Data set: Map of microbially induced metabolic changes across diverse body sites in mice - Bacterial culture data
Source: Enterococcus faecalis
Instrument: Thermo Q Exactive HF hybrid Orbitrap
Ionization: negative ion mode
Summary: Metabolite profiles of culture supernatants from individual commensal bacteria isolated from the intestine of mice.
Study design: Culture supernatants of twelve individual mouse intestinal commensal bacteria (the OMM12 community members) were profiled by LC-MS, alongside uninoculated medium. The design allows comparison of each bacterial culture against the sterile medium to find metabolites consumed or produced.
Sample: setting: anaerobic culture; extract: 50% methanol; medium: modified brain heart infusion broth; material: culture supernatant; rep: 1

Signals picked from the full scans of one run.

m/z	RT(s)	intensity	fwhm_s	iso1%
201.801	278	8.9e4	11	-
146.965	278	5.0e4	5	-
128.061	278	3.9e4	2	-
114.934	278	3.7e4	95	-
146.923	278	1.9e4	16	-
284.098	278	1.6e4	24	-
136.862	278	1.3e4	10	-
193.815	278	3.5e4	22	-
271.985	278	3.3e4	4	-
312.975	278	1.7e4	3	-
457.192	278	1.2e4	7	-
256.022	278	1.2e4	4	-
317.990	278	1.1e4	4	-
273.108	278	1.0e4	3	-
273.964	279	7.4e4	23	-
173.962	279	3.5e4	37	-
199.977	279	3.2e4	6	-
396.012	279	3.1e4	13	-
387.139	279	3.1e4	4	-
277.139	279	2.5e4	8	-
286.013	279	1.8e4	8	-
286.880	279	1.6e4	4	-
135.026	279	1.5e4	4	-
173.925	279	1.2e4	24	-
174.022	279	1.2e4	5	-
280.102	279	1.1e4	5	-
291.876	279	1.1e4	2	-
262.038	279	5.3e4	5	-
225.965	279	3.9e4	2	-
85.029	279	3.7e4	5	-
343.124	279	3.2e4	6	-
326.048	279	2.7e4	3	-
97.931	279	2.4e4	26	-
347.046	279	2.3e4	15	-
316.150	279	2.1e4	3	-
300.791	279	1.9e4	5	-
336.949	279	1.8e4	15	-
135.894	279	1.6e4	4	-
425.202	279	1.5e4	7	-
349.204	279	1.4e4	2	-
494.259	279	1.4e4	4	-
229.915	279	1.3e4	43	-
185.092	279	1.3e4	7	-
112.953	279	1.2e4	4	-
312.170	279	1.1e4	11	-
202.035	280	8.3e4	7	-
252.086	280	7.1e4	5	-
127.648	280	5.3e4	10	-
280.983	280	4.2e4	7	-
267.952	280	3.6e4	13	-
285.144	280	2.5e4	5	-
333.998	280	2.5e4	8	-
127.654	280	2.4e4	7	-
93.045	280	2.4e4	14	-
276.076	280	2.1e4	8	-
311.135	280	2.1e4	4	-
206.996	280	2.0e4	5	-
215.102	280	1.9e4	4	-
209.949	280	1.6e4	6	-
83.930	280	1.6e4	15	-
264.072	280	1.6e4	4	-
269.939	280	1.4e4	6	-
413.021	280	1.3e4	5	-
370.160	280	1.1e4	4	-
228.959	281	1.1e5	8	14
128.046	281	1.1e5	4	-
310.996	281	8.2e4	11	-
128.025	281	7.7e4	3	-
321.172	281	6.9e4	5	-
266.983	281	6.1e4	10	-
242.012	281	5.9e4	5	-
148.952	281	5.9e4	10	-
245.059	281	5.4e4	4	26
374.101	281	4.2e4	4	-
381.128	281	3.6e4	4	-
297.151	281	2.9e4	7	-
188.941	281	2.9e4	7	-
249.077	281	1.8e4	5	-
380.712	281	1.6e4	4	-
125.895	281	1.6e4	5	-
280.055	281	1.5e4	8	-
225.956	281	1.4e4	11	-
153.957	281	1.2e4	3	-
378.983	281	1.1e4	6	-
355.994	281	7.5e4	8	-
85.999	281	4.1e4	12	-
294.129	281	3.5e4	7	-
390.868	281	3.3e4	13	-
174.040	281	3.2e4	4	-
287.123	281	3.0e4	7	-
127.685	281	2.7e4	8	-
128.386	281	2.2e4	5	-
243.954	281	1.9e4	6	-
88.988	281	1.8e4	17	-
156.951	281	1.8e4	12	-
232.931	282	1.1e5	8	17
277.072	282	8.5e4	8	-
311.167	282	7.2e4	12	-
339.999	282	5.9e4	7	-
328.983	282	5.8e4	8	-
